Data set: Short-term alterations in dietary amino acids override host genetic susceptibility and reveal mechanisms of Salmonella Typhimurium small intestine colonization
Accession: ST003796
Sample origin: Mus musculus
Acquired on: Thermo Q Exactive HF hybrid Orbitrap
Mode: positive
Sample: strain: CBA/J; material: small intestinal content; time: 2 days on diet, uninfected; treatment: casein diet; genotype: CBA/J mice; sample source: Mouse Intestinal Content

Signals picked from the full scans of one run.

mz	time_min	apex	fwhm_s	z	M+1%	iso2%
248.1241	8.67	2.0e6	4	1	11	-
599.7924	8.67	6.2e5	5	2	36	-
204.0980	8.68	1.2e6	5	1	9	-
235.0925	8.68	1.1e6	5	-	-	-
187.1260	8.68	5.4e5	4	2	22	-
216.0980	8.68	5.1e5	6	-	-	-
263.0874	8.68	4.8e5	6	-	-	-
375.2349	8.68	2.3e6	5	1	16	-
599.2909	8.69	1.1e6	6	-	-	-
190.0823	8.69	1.0e6	4	1	7	-
491.2459	8.69	7.3e5	4	1	22	-
332.1564	8.69	3.0e6	4	1	15	-
374.2397	8.69	2.4e6	6	1	18	-
402.2459	8.69	9.0e5	8	-	-	-
591.2732	8.69	8.4e5	4	1	27	18
278.1346	8.70	5.9e5	5	-	-	-
361.2444	8.70	3.0e6	5	1	19	-
319.1400	8.71	1.8e6	4	-	-	-
305.1455	8.71	4.6e5	13	-	-	-
460.2764	8.71	1.3e6	5	1	24	-
402.2710	8.71	1.1e6	5	1	23	-
340.1978	8.71	7.5e5	4	1	18	-
592.3121	8.72	1.0e6	5	1	26	-
416.2615	8.72	3.1e6	5	1	21	-
262.1034	8.72	2.3e6	6	1	10	-
358.1719	8.72	4.7e5	7	1	19	-
338.1821	8.73	3.7e6	5	1	17	-
357.1959	8.73	4.6e5	7	-	-	-
185.1286	8.74	9.1e5	6	2	20	-
319.1611	8.74	6.6e5	6	-	-	-
184.0734	8.75	3.7e6	2	-	-	-
357.2495	8.75	2.3e6	7	1	20	-
189.1346	8.75	1.4e6	5	1	9	-
369.2495	8.75	8.5e5	6	-	-	-
179.1285	8.75	2.2e6	7	2	22	-
356.1927	8.76	3.1e6	7	-	-	-
188.1394	8.76	1.0e6	5	-	-	-
84.0812	8.76	5.9e5	10	-	-	-
432.2816	8.76	5.8e5	6	1	20	-
161.1285	8.77	2.1e6	3	1	8	-
126.0913	8.77	5.0e5	5	-	-	-
130.0863	8.78	7.9e5	9	-	-	-
409.2444	8.78	4.9e5	5	1	23	-
423.2236	8.78	1.2e6	5	-	-	-
432.2452	8.78	5.1e5	5	1	25	-
278.1532	8.79	2.1e6	5	1	12	6
566.2568	8.80	7.3e5	5	1	18	-
445.2768	8.80	7.1e5	6	1	22	-
409.2080	8.80	5.2e5	4	-	-	-
351.1761	8.81	1.8e6	24	1	18	-
484.2514	8.81	9.6e5	5	1	25	-
846.3938	8.81	8.4e5	5	2	80	-
499.2986	8.81	8.2e5	6	1	22	-
418.7165	8.81	4.8e5	4	2	80	-
163.0714	8.81	1.5e6	5	1	7	-
235.0925	8.82	1.2e6	5	-	-	-
276.1190	8.82	3.8e6	5	1	11	2
308.0910	8.83	3.4e6	5	1	12	5
204.0980	8.83	3.4e6	5	1	9	-
217.0820	8.84	6.6e5	6	-	-	-
187.0714	8.84	4.8e5	5	-	-	-
326.1822	8.85	2.5e6	5	1	16	-
308.0641	8.85	1.4e6	8	-	-	-
112.0504	8.85	1.3e6	9	-	-	-
258.1083	8.85	6.2e5	5	-	-	-
310.1760	8.85	3.0e6	10	1	16	-
312.1665	8.85	9.1e5	12	-	-	-
347.2288	8.85	3.0e6	5	1	16	-
205.0820	8.85	2.1e6	5	1	8	-
564.3139	8.85	9.6e5	5	1	26	-
414.2709	8.85	7.7e5	8	-	-	-
542.2569	8.85	5.7e5	6	-	-	-
436.2038	8.85	4.7e5	5	-	-	-
527.7530	8.86	1.1e6	5	2	47	-
331.2338	8.86	9.7e5	5	1	20	-
571.3450	8.86	1.5e6	5	1	26	-
377.1665	8.88	5.3e5	6	-	-	-
305.1455	8.88	9.5e5	11	-	-	-
365.1054	8.89	6.0e5	5	1	15	-
292.1138	8.90	7.8e5	5	1	13	-
490.2871	8.90	6.3e5	7	-	-	-
364.1348	8.90	6.0e5	5	-	-	-
221.0769	8.90	6.0e5	5	-	-	-
234.1085	8.90	2.0e6	5	-	-	-
556.2361	8.90	1.8e6	5	1	26	5
249.1081	8.90	1.0e6	5	1	11	-
347.1560	8.91	2.3e6	5	1	16	-
275.1349	8.92	3.9e6	5	1	11	-
389.2393	8.92	1.9e6	5	1	19	-
383.2036	8.92	1.7e6	6	1	17	-
480.2564	8.92	5.5e5	9	1	25	-
472.2877	8.92	1.3e6	9	-	-	-
513.7770	8.92	6.6e5	5	2	61	-
789.3591	8.92	5.9e5	5	2	87	-
434.2245	8.92	3.2e6	6	1	19	3
306.1295	8.92	7.5e5	12	1	14	-
263.0873	8.93	1.1e6	5	1	13	-
309.1291	8.93	7.0e5	18	1	14	-
331.2087	8.93	5.0e5	8	1	16	-
455.2247	8.93	4.7e5	7	1	19	-
444.2584	8.93	4.7e5	15	-	-	-
457.2403	8.93	1.1e6	6	1	22	-
264.1190	8.93	8.2e5	6	-	-	-
432.2816	8.93	6.1e5	6	-	-	-
349.1903	8.93	6.0e5	5	1	17	14
369.2244	8.93	5.4e5	10	1	19	-
185.1160	8.93	5.4e5	10	2	19	-
406.1455	8.94	1.4e6	5	1	18	-
185.0768	8.94	1.2e6	18	1	16	-
619.3484	8.94	6.7e5	5	-	-	-
418.2659	8.95	2.8e6	6	1	20	-
248.0877	8.95	7.4e5	4	-	-	-
346.1720	8.95	5.2e5	5	-	-	-
632.3618	8.96	7.8e5	6	1	27	-
662.3795	8.96	6.4e5	8	-	-	-
334.1243	8.96	5.7e5	5	-	-	-
663.3110	8.96	3.1e6	5	2	66	-
600.3350	8.96	4.8e5	5	-	-	-
266.1605	8.97	5.4e5	5	2	23	-
662.8808	8.97	4.7e5	7	-	-	-
518.2823	8.98	5.9e5	5	1	24	-
632.8633	8.98	5.2e5	6	-	-	-
375.2350	8.98	2.0e6	9	1	18	-
304.2059	8.98	5.8e5	5	-	-	-
161.1285	8.99	3.4e6	3	1	8	-
445.2769	8.99	1.0e6	5	1	19	-
417.2706	8.99	9.6e5	5	1	17	-
335.1746	8.99	6.6e5	5	-	-	-
472.2953	8.99	6.2e5	4	2	49	-
587.3399	8.99	5.5e5	8	1	23	-
364.1212	9.00	1.4e6	5	1	13	-
191.0663	9.00	6.8e5	5	-	-	-
446.2721	9.00	4.9e5	5	-	-	-
778.3726	9.01	1.2e6	5	1	36	9
460.2765	9.01	6.4e5	6	1	24	-
389.6900	9.01	2.3e6	6	2	33	-
474.2924	9.01	7.1e5	5	1	19	-
290.2074	9.02	6.9e5	5	1	14	-
409.2080	9.02	5.0e5	5	1	22	-
410.7247	9.03	1.4e6	5	2	33	-
527.1584	9.03	8.8e5	6	-	-	-
475.2874	9.03	8.4e5	6	1	19	-
976.4478	9.03	6.1e5	6	1	54	-
601.3667	9.04	1.5e6	5	1	26	7
961.4469	9.04	7.3e5	5	1	48	-
453.2090	9.04	1.1e6	6	2	34	-
361.2080	9.05	2.4e6	6	1	18	-
312.1665	9.05	6.8e5	5	-	-	-
242.6420	9.05	6.0e5	6	-	-	-
474.2671	9.05	7.4e5	6	1	18	-
262.1034	9.06	1.0e6	4	1	12	-
401.1779	9.06	7.5e5	4	-	-	-
398.2034	9.06	6.7e5	4	1	27	-
356.1927	9.06	1.0e6	4	1	17	-
319.1248	9.06	6.4e5	11	-	-	-
336.1400	9.06	5.8e5	6	1	16	-
435.2015	9.06	4.7e5	4	1	26	-
193.0821	9.07	1.6e6	4	1	6	-
234.1085	9.07	1.4e6	4	1	9	-
190.0823	9.07	1.2e6	5	1	8	-
341.2183	9.07	1.1e6	9	-	-	-
361.2443	9.07	1.0e6	5	1	20	-
404.2503	9.07	4.7e5	7	-	-	-
519.3026	9.07	1.0e6	9	1	26	30
459.2924	9.07	1.0e6	6	1	25	-
371.2288	9.08	5.4e5	5	1	18	-
310.1131	9.08	4.9e5	39	-	-	-
375.2237	9.09	3.9e6	4	1	18	2
403.2550	9.09	1.2e6	5	-	-	-
444.2816	9.09	3.1e6	7	1	22	-
503.2825	9.09	5.4e5	4	1	22	-
369.1880	9.09	5.1e5	5	1	21	-
440.2251	9.10	3.0e6	4	1	22	4
333.1403	9.10	1.2e6	6	1	16	-
432.2564	9.10	4.9e5	4	-	-	-
261.1193	9.10	3.3e6	4	1	10	-
507.7845	9.10	2.2e6	4	2	53	-
326.1821	9.10	1.0e6	3	1	18	-
388.2300	9.11	1.2e6	4	1	11	-
591.3347	9.11	6.8e5	4	-	-	-
389.2392	9.11	1.9e6	4	1	22	-
244.1292	9.11	1.4e6	4	1	11	-
593.3039	9.11	1.0e6	4	1	26	-
342.1770	9.11	8.3e5	4	1	18	-
422.1878	9.11	5.2e5	4	1	14	-
220.0928	9.12	2.0e6	5	-	-	-
556.2723	9.12	5.4e5	4	1	25	-
228.1109	9.12	5.0e5	3	-	-	-
374.2396	9.13	2.0e6	4	1	17	-
542.3296	9.13	8.2e5	4	1	24	-
517.2981	9.13	5.3e5	6	-	-	-
522.2028	9.13	1.5e6	5	1	20	7
418.2657	9.14	2.5e6	3	1	21	-
176.1160	9.14	1.0e6	1	-	-	-
158.0924	9.15	1.1e6	1	-	-	-
175.1147	9.15	9.2e5	1	-	-	-
157.0739	9.16	7.1e5	6	-	-	-
130.0975	9.16	2.7e6	1	-	-	-
263.0873	9.16	1.2e6	5	-	-	-
572.3116	9.16	5.0e5	5	2	77	-
